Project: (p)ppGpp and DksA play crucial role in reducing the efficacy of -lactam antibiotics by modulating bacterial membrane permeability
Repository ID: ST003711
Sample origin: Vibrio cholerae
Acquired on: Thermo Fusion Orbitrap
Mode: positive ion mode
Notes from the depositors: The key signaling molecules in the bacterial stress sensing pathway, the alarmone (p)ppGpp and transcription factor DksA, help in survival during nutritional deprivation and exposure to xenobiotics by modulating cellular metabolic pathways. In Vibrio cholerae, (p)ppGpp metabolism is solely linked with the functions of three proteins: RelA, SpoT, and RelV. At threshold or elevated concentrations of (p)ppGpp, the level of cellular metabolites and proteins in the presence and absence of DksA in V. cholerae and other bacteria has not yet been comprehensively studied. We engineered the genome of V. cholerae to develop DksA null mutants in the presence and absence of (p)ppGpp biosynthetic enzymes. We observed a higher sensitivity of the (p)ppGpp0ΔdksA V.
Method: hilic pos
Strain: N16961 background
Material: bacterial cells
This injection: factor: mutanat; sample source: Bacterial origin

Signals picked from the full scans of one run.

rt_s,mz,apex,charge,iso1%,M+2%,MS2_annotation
192,288.2534,3.1e5,-,-,-,C16H34NO3+
192,202.2166,2.0e5,-,-,-,
192,186.2216,1.3e5,-,-,-,C12H28N+
194,174.1853,1.5e5,-,-,-,
194,244.2271,1.3e5,-,-,-,
195,221.1699,7.7e5,2,27,-,
195,441.3324,4.7e5,1,26,4,C24H45N2O5+
206,285.0828,8.3e4,1,11,-,
210,439.3295,1.3e5,1,27,33,
210,246.2426,8.2e4,1,16,-,
211,202.1801,1.4e7,1,10,1,4-Hydroxy-1-(2-hydroxyethyl)-2;2;6;6-tetramethylpiperidine; C11H23NO2 [M+H]+
215,137.0459,5.5e5,1,6,-,
215,269.0880,3.8e5,1,11,-,
215,291.0699,8.0e4,1,14,-,
217,307.0440,9.2e5,1,11,7,
227,302.1964,2.6e6,1,17,1,
227,227.9685,6.8e4,1,7,-,
229,174.0387,1.1e5,1,7,-,
231,190.0128,1.0e6,1,6,8,
231,341.0621,8.2e4,1,10,-,
233,152.0568,1.7e6,1,6,-,C5H6N5O+
247,139.0504,8.6e5,1,8,-,Urocanic acid; C6H6N2O2 [M+H]+
252,233.1748,2.0e5,-,-,-,C12H25O4+
252,114.8928,9.3e4,-,-,-,
252,251.1853,8.0e4,-,-,-,C12H27O5+
254,112.8958,2.7e5,-,-,-,
256,202.1802,3.5e5,1,12,-,4-Hydroxy-1-(2-hydroxyethyl)-2;2;6;6-tetramethylpiperidine; C11H23NO2 [M+H]+
256,112.0507,6.8e4,-,-,-,
257,150.1126,6.3e5,1,7,-,
261,193.1434,8.0e4,-,-,-,C9H21O4+
275,166.0864,6.1e5,1,11,-,Phenylalanine; C9H11NO2 [M+H]+
275,120.0809,1.6e5,1,9,-,
279,136.0619,1.2e5,-,-,-,C5H6N5+
280,132.1021,7.1e5,1,7,-,
280,86.0966,1.5e5,1,7,-,
280,194.9456,8.5e4,-,-,-,
282,205.0972,6.9e4,1,11,-,Tryptophan; C11H12N2O2 [M+H]+
284,393.2861,4.6e5,1,21,-,
284,376.2595,8.6e4,1,24,-,
293,284.0992,1.2e6,1,11,-,C10H14N5O5+
293,322.0551,1.0e6,1,10,7,C10H13KN5O5+
293,152.0568,3.2e5,1,7,-,C5H6N5O+
293,306.0809,9.0e4,1,14,-,C10H13N5NaO5+
298,738.5282,8.0e4,1,38,-,PG 32:1; C38H73O10P [M+NH4]+
298,239.1060,7.5e4,1,8,-,C8H19N2O4S+
300,243.1829,8.5e4,2,23,-,
303,340.7460,1.4e5,2,43,-,
305,316.3092,1.4e5,2,39,-,
309,479.1873,7.4e4,1,20,-,
312,118.0864,6.7e5,1,7,-,
312,241.2037,4.5e5,2,28,-,
312,143.1180,2.6e5,1,8,-,C7H15N2O+
312,156.0422,8.8e4,1,7,8,
312,229.1547,8.3e4,1,13,-,
312,481.4000,7.1e4,1,31,-,C28H53N2O4+
314,186.1601,1.6e5,-,-,-,
316,150.0584,2.0e5,1,6,-,Methionine; C5H11NO2S [M+H]+
318,158.1541,1.2e6,1,11,-,
321,247.0578,2.3e5,1,6,-,
321,222.9406,1.9e5,-,-,-,
326,239.1060,1.5e5,-,-,-,C8H19N2O4S+
326,277.0619,7.7e4,-,-,-,
328,185.1648,1.3e5,1,9,-,C10H21N2O+
330,118.0864,3.1e5,1,8,-,
330,72.0809,8.4e4,-,-,-,
332,182.0812,2.6e5,1,9,-,C9H12NO3+
332,215.1390,7.5e4,-,-,-,C10H19N2O3+
337,116.0708,6.9e5,1,7,-,
337,258.1700,2.8e5,1,13,-,C13H24NO4+
337,247.0578,1.8e5,-,-,-,
337,175.1441,8.2e4,-,-,-,C8H19N2O2+
339,159.1128,1.1e5,1,9,-,C7H15N2O2+
341,181.0285,1.9e5,1,9,-,
341,222.9406,1.2e5,1,5,15,
341,174.1601,7.2e4,-,-,-,C8H20N3O+
344,140.0020,2.2e5,-,-,-,
344,203.2230,1.3e5,1,12,-,Spermine; C10H26N4 [M+H]+
344,215.2230,8.4e4,1,14,-,C11H27N4+
344,158.0125,6.9e4,-,-,-,
348,136.9403,2.7e5,1,3,17,
355,161.0921,8.1e4,-,-,-,
357,261.1445,1.5e5,1,12,-,
357,143.0816,1.5e5,-,-,-,
357,810.1330,1.1e5,1,27,-,C23H39N7O17P3S+
357,786.1644,6.9e4,1,30,-,
359,768.1225,1.2e5,1,23,-,Coenzyme a; C21H36N7O16P3S [M+H]+
359,355.0114,8.9e4,1,13,60,
360,680.1101,1.1e5,-,-,-,C20H32N3O19P2+
360,194.1176,9.5e4,-,-,-,C11H16NO2+
360,470.0474,8.3e4,-,-,-,
362,560.0793,1.7e6,1,16,4,C15H24N5O14P2+
362,598.0350,4.1e5,1,16,7,
362,90.0551,2.1e5,-,-,-,
362,635.9910,1.4e5,1,19,-,
362,719.3095,1.3e5,-,-,-,
362,582.0610,1.0e5,-,-,-,C15H23N5NaO14P2+
362,620.0169,6.7e4,-,-,-,C15H22KN5NaO14P2+
364,608.0890,4.9e5,1,21,5,
364,223.9722,2.5e5,-,-,-,
364,755.1420,2.5e5,-,-,-,C22H35N4O23S+
